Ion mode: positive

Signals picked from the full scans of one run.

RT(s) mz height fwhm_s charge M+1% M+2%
884 564.508 2.8e1 7 - - -
884 291.602 2.7e1 7 - - -
884 304.964 2.5e1 5 - - -
884 590.526 2.0e1 7 - - -
884 594.544 2.0e1 4 - - -
885 543.161 4.1e1 5 - - -
885 562.490 1.9e1 3 - - -
885 539.498 1.7e1 2 - - -
885 571.415 1.7e1 5 - - -
885 545.163 1.4e1 5 - - -
885 467.245 6.5e1 11 - - -
885 537.153 4.3e1 4 - - -
885 468.436 2.4e1 6 - - -
885 608.568 1.9e1 7 - - -
885 521.177 1.7e1 5 - - -
885 588.500 1.6e1 3 - - -
885 615.364 1.6e1 4 - - -
886 522.472 2.3e1 4 - - -
886 223.982 2.1e1 5 - - -
886 508.238 2.5e1 4 - - -
886 1024.384 2.3e1 12 - - -
886 809.442 2.0e1 4 - - -
886 291.102 1.7e1 6 - - -
886 602.540 1.7e1 5 - - -
886 646.581 1.5e1 5 - - -
886 478.409 1.4e1 9 - - -
887 467.238 6.0e1 4 - - -
887 270.585 3.5e1 5 - - -
887 548.472 2.5e1 4 - - -
887 337.261 1.9e1 6 - - -
887 642.061 1.6e1 3 - - -
887 100.021 1.5e1 4 - - -
887 989.451 3.6e1 3 - - -
888 243.881 4.7e1 8 - - -
888 695.313 2.9e1 6 - - -
888 578.520 2.4e1 4 - - -
888 634.578 1.9e1 5 - - -
888 703.385 1.9e1 3 - - -
888 241.881 1.4e1 6 - - -
888 691.415 2.0e1 5 - - -
888 660.588 1.8e1 6 - - -
889 537.164 2.9e1 3 - - -
889 538.500 2.5e1 7 - - -
889 568.546 2.5e1 8 - - -
889 518.434 2.1e1 4 - - -
889 144.983 1.7e1 4 - - -
889 454.199 8.0e1 4 1 44 -
889 868.490 4.9e1 6 1 55 -
889 689.429 4.6e1 6 1 62 -
889 527.394 4.6e1 4 - - -
889 851.459 4.2e1 5 - - -
889 696.304 2.2e1 3 - - -
889 291.597 2.2e1 4 - - -
890 851.473 4.0e1 8 1 66 -
890 496.455 3.3e1 9 - - -
890 733.372 2.7e1 5 - - -
890 417.221 1.7e1 4 - - -
890 454.710 4.1e1 5 - - -
890 831.433 3.2e1 6 - - -
890 508.451 3.2e1 12 - - -
890 304.965 1.8e1 5 - - -
890 544.443 1.6e1 9 - - -
891 532.441 2.0e1 4 - - -
891 636.583 1.9e1 4 - - -
891 354.164 1.5e1 4 - - -
891 576.513 2.9e1 6 - - -
891 1023.394 2.3e1 5 - - -
891 593.542 1.9e1 6 - - -
891 551.484 1.4e1 5 - - -
892 283.275 6.1e1 4 - - -
892 639.077 4.5e1 10 - - -
892 600.379 3.4e1 10 - - -
892 485.260 3.3e1 10 - - -
892 578.529 2.7e1 4 - - -
892 534.469 2.3e1 6 - - -
892 988.430 1.7e1 5 - - -
892 449.233 4.9e1 8 - - -
892 550.500 3.0e1 5 - - -
892 615.367 2.7e1 6 - - -
892 608.569 2.5e1 4 - - -
892 511.190 2.1e1 4 - - -
892 633.562 1.8e1 11 - - -
893 542.158 3.8e1 6 - - -
893 142.993 3.1e1 10 - - -
893 498.469 1.6e1 5 - - -
893 243.876 6.2e1 10 - - -
893 580.542 3.1e1 8 - - -
894 302.966 3.4e1 3 - - -
894 554.509 2.2e1 5 - - -
894 286.893 1.5e1 10 - - -
895 582.183 2.0e1 4 - - -
895 526.492 1.9e1 3 - - -
895 312.239 1.7e1 5 - - -
895 284.898 3.3e1 3 - - -
895 165.989 3.0e1 7 - - -
895 572.470 2.2e1 6 - - -
895 544.455 1.6e1 7 - - -
895 768.400 1.5e1 6 - - -
896 543.154 4.1e1 7 - - -
896 506.443 2.5e1 12 - - -
896 594.560 2.4e1 3 - - -
896 565.513 1.9e1 7 - - -
896 640.076 1.7e1 6 - - -
896 563.494 1.9e1 10 - - -
896 518.436 1.6e1 6 - - -
897 243.877 7.2e1 3 - - -
897 466.239 6.9e1 8 - - -
897 636.571 2.7e1 2 - - -
897 568.538 2.6e1 7 - - -
897 480.426 2.5e1 7 - - -
897 467.242 5.7e1 6 - - -
897 566.525 3.6e1 8 - - -
897 578.151 3.1e1 7 - - -
897 524.490 2.8e1 6 - - -
897 650.597 2.7e1 6 - - -
898 271.082 4.3e1 4 - - -
898 552.512 3.5e1 7 - - -
898 117.964 2.4e1 8 - - -
898 427.231 2.2e1 2 - - -
898 241.884 1.8e1 5 - - -
898 558.471 1.7e1 10 - - -
898 245.874 3.5e1 6 - - -
898 527.198 3.5e1 16 - - -
898 580.539 2.6e1 3 - - -
898 113.969 2.1e1 5 - - -
899 508.443 4.4e1 6 - - -
899 614.356 3.0e1 3 - - -
899 483.250 2.6e1 4 - - -
899 621.566 1.4e1 5 - - -
899 355.314 3.5e1 4 - - -
899 223.981 3.5e1 5 - - -
899 101.514 2.6e1 9 - - -
899 660.590 2.1e1 6 - - -
899 987.433 1.9e1 5 - - -
899 569.551 1.8e1 3 - - -
900 336.309 7.0e1 6 - - -
900 615.372 2.7e1 6 - - -
900 512.483 2.5e1 3 - - -
900 526.504 2.4e1 5 - - -
900 484.451 1.9e1 12 - - -
900 577.496 1.5e1 7 - - -
900 449.236 4.1e1 9 - - -
900 510.469 3.6e1 5 - - -
900 385.187 3.1e1 2 - - -
900 824.478 2.5e1 6 - - -
900 1023.389 1.6e1 4 - - -
900 342.147 1.5e1 5 - - -
901 506.228 6.7e1 7 - - -
901 335.149 4.8e1 4 - - -
901 499.289 4.4e1 6 - - -
901 831.458 3.5e1 4 1 47 -
901 314.268 3.4e1 6 - - -
901 562.501 3.3e1 13 - - -
901 546.470 3.3e1 3 - - -
901 142.991 3.2e1 5 - - -
901 341.147 3.1e1 4 - - -
901 496.459 2.8e1 5 - - -
901 606.542 2.6e1 3 - - -
901 580.167 2.3e1 8 - - -
901 541.515 1.8e1 10 - - -
901 269.069 3.3e1 3 - - -
901 590.533 3.1e1 5 - - -
901 592.546 2.9e1 3 - - -
901 638.599 2.3e1 6 - - -
901 617.350 1.9e1 7 - - -
902 336.313 7.5e1 6 - - -
902 536.483 4.4e1 14 - - -
902 542.164 3.1e1 5 - - -
902 602.523 2.9e1 8 - - -
902 552.404 2.8e1 4 - - -
902 639.078 2.5e1 4 - - -
902 571.426 2.3e1 7 - - -
902 156.990 2.1e1 8 - - -
902 595.560 2.0e1 6 - - -
902 304.965 1.5e1 4 - - -
902 314.260 4.8e1 3 - - -
902 550.490 4.0e1 5 - - -
902 245.875 3.6e1 21 - - -
902 620.569 3.2e1 5 - - -
902 825.490 1.7e1 5 - - -
903 282.270 6.8e1 6 - - -
903 520.452 4.7e1 15 - - -
903 522.467 4.0e1 6 - - -
903 337.258 3.6e1 6 - - -
903 564.515 3.4e1 8 - - -
903 494.426 2.5e1 5 - - -
903 630.541 2.1e1 4 - - -
903 496.209 2.1e1 5 - - -
903 145.961 4.9e1 4 - - -
903 508.449 4.3e1 5 - - -
903 524.489 3.6e1 4 - - -
903 101.015 3.5e1 11 - - -
903 158.968 1.9e1 4 - - -
904 550.500 4.2e1 3 - - -
904 548.475 2.9e1 3 - - -
904 627.290 2.7e1 5 - - -
904 453.761 2.4e1 6 - - -
904 927.160 2.1e1 6 - - -
904 603.354 2.6e1 3 - - -
904 241.880 2.2e1 10 - - -
